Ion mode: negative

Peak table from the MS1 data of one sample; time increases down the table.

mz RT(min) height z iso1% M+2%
148.898 13.30 6.1e0 - - -
162.840 13.31 3.8e1 - - -
161.871 13.31 1.8e1 - - -
134.874 13.32 4.4e1 - - -
146.939 13.32 1.0e1 - - -
100.934 13.34 3.2e1 - - -
311.174 13.34 3.1e1 - - -
707.519 13.34 1.4e1 - - -
110.941 13.34 7.5e0 - - -
188.900 13.34 9.1e0 - - -
140.869 13.35 1.5e1 - - -
171.832 13.35 1.2e1 - - -
174.829 13.36 5.8e1 - - -
117.930 13.36 1.9e1 - - -
182.858 13.36 1.8e1 - - -
178.863 13.37 1.9e1 - - -
125.870 13.37 1.8e1 - - -
592.246 13.37 1.4e1 - - -
684.533 13.37 1.2e1 - - -
136.874 13.38 6.3e1 - - -
293.179 13.38 2.3e1 - - -
670.519 13.38 1.5e1 - - -
324.766 13.38 1.1e1 - - -
409.275 13.38 9.1e0 - - -
180.864 13.39 2.4e1 - - -
197.806 13.39 3.7e1 - - -
325.183 13.39 2.6e1 - - -
117.926 13.39 2.4e1 - - -
316.731 13.39 1.5e1 - - -
115.920 13.40 5.7e1 - - -
182.864 13.41 1.6e1 - - -
118.930 13.41 6.6e0 - - -
164.834 13.42 1.3e1 - - -
176.829 13.43 2.1e1 - - -
127.871 13.45 1.6e1 - - -
320.721 13.45 1.1e1 - - -
381.255 13.45 9.3e0 - - -
134.879 13.45 6.9e1 - - -
173.830 13.45 1.3e1 - - -
349.241 13.45 1.3e1 - - -
406.270 13.46 4.7e1 - - -
214.815 13.46 8.1e0 - - -
684.511 13.48 2.3e1 - - -
326.751 13.48 1.1e1 - - -
104.914 13.48 1.1e1 - - -
487.284 13.48 7.2e0 - - -
159.870 13.49 1.3e1 - - -
174.830 13.50 6.3e1 - - -
197.805 13.50 3.5e1 - - -
102.909 13.50 8.9e0 - - -
138.870 13.50 4.7e1 - - -
104.907 13.50 8.1e0 - - -
140.871 13.51 2.2e1 - - -
117.930 13.51 2.0e1 - - -
707.520 13.52 1.6e1 - - -
125.876 13.52 1.5e1 - - -
160.842 13.53 5.1e1 - - -
162.841 13.53 3.7e1 - - -
573.424 13.53 1.9e1 - - -
157.929 13.53 7.1e0 - - -
700.516 13.53 6.1e0 - - -
114.940 13.54 1.5e1 - - -
206.828 13.54 1.2e1 - - -
178.862 13.55 1.9e1 - - -
159.869 13.55 1.4e1 - - -
112.987 13.55 9.0e0 - - -
100.931 13.56 3.2e1 - - -
182.863 13.56 1.8e1 - - -
180.859 13.56 2.4e1 - - -
486.286 13.56 2.0e1 - - -
353.196 13.56 1.9e1 - - -
164.838 13.56 1.3e1 - - -
180.864 13.57 2.7e1 - - -
407.261 13.57 2.0e1 - - -
100.911 13.57 1.1e1 - - -
146.945 13.57 7.1e0 - - -
138.873 13.58 3.4e1 - - -
102.949 13.59 1.7e1 - - -
429.812 13.59 6.1e0 - - -
670.502 13.60 1.4e1 - - -
137.875 13.60 6.1e0 - - -
125.930 13.61 7.2e0 - - -
195.810 13.61 3.2e1 - - -
264.167 13.62 9.3e0 - - -
160.840 13.63 3.9e1 - - -
321.207 13.63 2.5e1 - - -
146.941 13.63 1.0e1 - - -
146.941 13.65 1.0e1 - - -
197.807 13.66 3.1e1 - - -
163.863 13.66 1.2e1 - - -
104.914 13.66 8.1e0 - - -
277.148 13.66 7.1e0 - - -
406.272 13.67 6.8e1 - - -
102.913 13.67 9.7e0 - - -
707.475 13.67 1.4e1 - - -
482.315 13.67 1.0e1 - - -
134.876 13.68 6.1e1 - - -
117.927 13.68 2.9e1 - - -
118.933 13.68 7.8e0 - - -
160.844 13.69 3.1e1 - - -
104.907 13.69 1.0e1 - - -
293.182 13.70 3.2e1 - - -
467.312 13.70 1.4e1 - - -
667.499 13.70 1.3e1 - - -
125.909 13.70 9.1e0 - - -
353.200 13.71 2.7e1 - - -
535.454 13.71 1.1e1 - - -
136.874 13.72 6.4e1 - - -
437.337 13.72 1.5e1 - - -
201.834 13.72 6.1e0 - - -
321.215 13.73 2.7e1 - - -
174.828 13.74 6.7e1 - - -
683.503 13.74 4.2e1 - - -
395.246 13.74 9.4e0 - - -
406.274 13.75 6.3e1 - - -
697.487 13.75 3.4e1 - - -
669.502 13.75 2.8e1 - - -
117.924 13.75 2.3e1 - - -
467.312 13.75 1.9e1 - - -
114.937 13.75 1.8e1 - - -
713.506 13.75 1.2e1 - - -
623.026 13.76 6.3e0 - - -
684.522 13.77 2.5e1 - - -
699.495 13.77 1.7e1 - - -
163.861 13.77 1.3e1 - - -
100.915 13.78 1.7e1 - - -
719.513 13.78 8.1e0 - - -
697.511 13.78 3.5e1 - - -
572.432 13.79 6.0e1 - - -
125.876 13.79 1.5e1 - - -
102.915 13.79 8.8e0 - - -
686.504 13.79 7.1e0 - - -
697.502 13.82 3.9e1 - - -
113.928 13.82 7.0e0 - - -
683.527 13.83 5.0e1 - - -
102.945 13.83 2.0e1 - - -
159.869 13.83 1.7e1 - - -
669.515 13.83 2.9e1 - - -
162.838 13.83 2.7e1 - - -
140.868 13.83 2.3e1 - - -
137.009 13.83 2.3e1 - - -
708.507 13.83 1.5e1 - - -
735.465 13.83 7.1e0 - - -
134.879 13.84 6.5e1 - - -
176.830 13.84 1.8e1 - - -
128.925 13.84 9.1e0 - - -
188.901 13.84 8.1e0 - - -
171.827 13.84 7.1e0 - - -
293.185 13.85 3.1e1 - - -
161.861 13.86 1.9e1 - - -
486.287 13.87 2.4e1 - - -
176.825 13.87 2.1e1 - - -
314.739 13.87 1.2e1 - - -
669.507 13.88 3.4e1 - - -
452.359 13.88 7.1e0 - - -
683.511 13.89 5.7e1 - - -
714.529 13.89 7.7e0 - - -
691.543 13.89 7.1e0 - - -
134.874 13.89 4.7e1 - - -
325.187 13.89 3.9e1 - - -
160.845 13.89 3.1e1 - - -
407.262 13.90 3.1e1 - - -
174.831 13.91 6.5e1 - - -
195.811 13.91 3.0e1 - - -
180.861 13.91 2.8e1 - - -
655.498 13.91 2.2e1 - - -
161.868 13.91 1.6e1 - - -
195.808 13.93 2.5e1 - - -
711.519 13.93 1.7e1 - - -
197.811 13.94 2.9e1 - - -
707.524 13.94 1.7e1 - - -
683.518 13.94 6.3e1 - - -
178.862 13.94 2.4e1 - - -
321.214 13.94 1.6e1 - - -
687.440 13.94 1.2e1 - - -
270.859 13.94 8.1e0 - - -
100.930 13.95 4.2e1 - - -
162.844 13.95 3.0e1 - - -
117.930 13.95 1.6e1 - - -
697.509 13.96 4.2e1 - - -
466.362 13.96 1.6e1 - - -
127.869 13.97 1.2e1 - - -
670.514 13.98 1.8e1 - - -
144.912 13.98 1.4e1 - - -
326.182 13.98 1.1e1 - - -
141.863 13.98 6.1e0 - - -
683.526 13.99 5.6e1 - - -
325.183 13.99 5.4e1 - - -
407.268 13.99 3.3e1 - - -
176.826 13.99 2.2e1 - - -
174.828 14.00 5.9e1 - - -
293.174 14.00 3.6e1 - - -
140.869 14.00 2.5e1 - - -
127.901 14.00 5.9e0 - - -
776.452 14.01 7.1e0 - - -
316.722 14.02 1.7e1 - - -
423.284 14.02 9.1e0 - - -
195.814 14.03 2.9e1 - - -
117.928 14.04 2.6e1 - - -
714.182 14.04 7.9e0 - - -
